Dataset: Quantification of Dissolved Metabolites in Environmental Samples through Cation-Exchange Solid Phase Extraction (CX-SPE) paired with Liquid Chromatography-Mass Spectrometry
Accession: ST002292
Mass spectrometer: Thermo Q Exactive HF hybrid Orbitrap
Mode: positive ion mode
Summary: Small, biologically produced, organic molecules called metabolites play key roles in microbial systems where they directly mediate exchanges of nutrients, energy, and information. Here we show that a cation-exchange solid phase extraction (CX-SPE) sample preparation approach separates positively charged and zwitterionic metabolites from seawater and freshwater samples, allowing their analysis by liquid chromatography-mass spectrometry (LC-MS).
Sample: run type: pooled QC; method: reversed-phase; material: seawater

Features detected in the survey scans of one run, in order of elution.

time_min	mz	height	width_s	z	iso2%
6.94	163.075	4.4e5	3	1	-
6.94	261.110	3.0e5	4	1	-
6.94	181.122	1.9e5	4	-	-
6.94	189.065	4.7e4	25	-	-
6.94	221.163	9.8e4	3	-	-
6.94	132.531	9.3e4	65	-	-
6.95	111.522	4.6e4	5	-	-
6.95	205.086	1.3e5	4	-	-
6.95	200.178	7.9e4	3	-	-
6.95	227.128	5.8e4	3	-	-
6.96	244.191	3.1e5	3	1	-
6.96	222.507	6.7e4	19	-	-
6.96	141.983	4.9e4	5	-	-
6.96	151.005	4.6e4	6	-	-
6.97	350.175	8.6e4	19	1	-
6.97	246.243	8.2e4	12	-	-
6.98	155.994	1.8e5	239	-	-
6.98	175.075	6.9e4	4	-	-
6.98	102.092	2.9e5	28	-	-
6.98	246.170	9.1e4	3	-	-
6.98	304.691	4.8e4	52	-	-
6.99	167.549	1.2e5	30	-	-
6.99	387.087	6.5e4	9	-	-
6.99	188.563	3.9e5	10	-	-
6.99	266.248	6.2e4	9	-	-
7.01	163.112	7.6e4	6	-	-
7.02	192.138	3.8e5	3	1	-
7.02	162.547	5.4e4	10	-	-
7.02	203.107	5.0e4	4	-	-
7.02	99.014	4.5e4	26	-	-
7.03	141.983	5.6e4	3	-	-
7.04	94.546	9.6e4	23	-	-
7.04	109.524	5.0e4	4	-	-
7.04	436.343	4.7e4	9	-	-
7.05	164.079	5.6e4	3	-	-
7.05	195.138	4.8e4	17	-	-
7.06	336.196	2.2e5	3	1	-
7.06	439.087	9.4e4	10	-	-
7.06	189.091	8.3e4	4	-	-
7.06	163.075	4.4e5	3	-	-
7.06	284.186	2.7e5	3	1	-
7.07	105.034	6.7e4	4	-	-
7.07	438.083	3.3e5	11	-	-
7.07	156.991	1.8e5	3	-	-
7.07	183.065	1.2e5	3	-	-
7.08	298.157	3.3e5	3	-	-
7.08	185.154	1.8e5	3	-	-
7.08	299.164	1.1e5	2	-	-
7.08	450.083	5.2e4	6	-	-
7.08	380.186	4.5e4	9	-	-
7.08	157.122	1.1e5	3	-	-
7.08	241.141	8.1e4	3	-	-
7.08	230.096	8.1e4	2	-	-
7.10	286.958	6.4e4	4	-	-
7.10	284.961	6.0e4	4	-	-
7.10	272.186	5.9e4	3	-	-
7.10	229.069	4.9e4	9	-	-
7.10	300.217	7.1e4	3	-	-
7.10	191.107	7.0e4	9	-	-
7.11	411.090	8.8e4	2	-	-
7.12	197.100	3.1e5	3	1	-
7.13	299.092	9.2e4	10	1	-
7.13	361.144	6.3e4	7	-	-
7.14	414.191	6.7e4	7	-	-
7.15	109.023	4.1e5	211	-	-
7.15	260.113	1.2e5	82	-	-
7.15	257.057	5.9e4	2	-	-
7.15	274.084	4.5e4	3	-	-
7.16	188.107	1.0e5	4	-	-
7.16	302.115	6.9e4	3	-	-
7.16	284.128	6.5e4	22	-	-
7.17	209.077	7.5e4	5	-	-
7.17	141.984	5.1e4	11	-	-
7.18	233.111	2.0e5	30	1	-
7.18	284.175	7.7e4	3	-	-
7.18	247.013	5.0e4	35	-	-
7.18	198.176	4.5e4	2	-	-
7.18	199.566	1.0e5	54	-	-
7.19	256.046	1.7e5	24	-	-
7.19	178.123	7.3e4	7	-	-
7.19	203.107	8.8e4	3	-	-
7.19	201.560	5.7e4	7	-	-
7.19	218.152	4.7e4	3	-	-
7.20	241.086	1.3e5	4	-	-
7.20	186.091	4.9e4	4	-	-
7.22	188.564	3.8e5	11	-	-
7.22	199.988	3.8e5	13	-	-
7.22	156.991	1.7e5	8	-	-
7.22	337.144	4.9e4	3	-	-
7.23	336.160	2.1e5	9	1	-
7.23	217.144	1.0e5	3	-	-
7.23	295.151	6.7e4	24	-	-
7.23	153.127	5.1e4	4	-	-
7.23	199.133	4.6e4	4	-	-
7.23	209.060	1.7e5	3	1	-
7.23	212.165	1.6e5	3	-	-
7.23	440.153	7.1e4	2	-	-
7.23	169.076	6.9e4	2	-	-
7.24	171.006	2.7e5	220	-	-
7.24	230.175	1.3e5	3	-	-
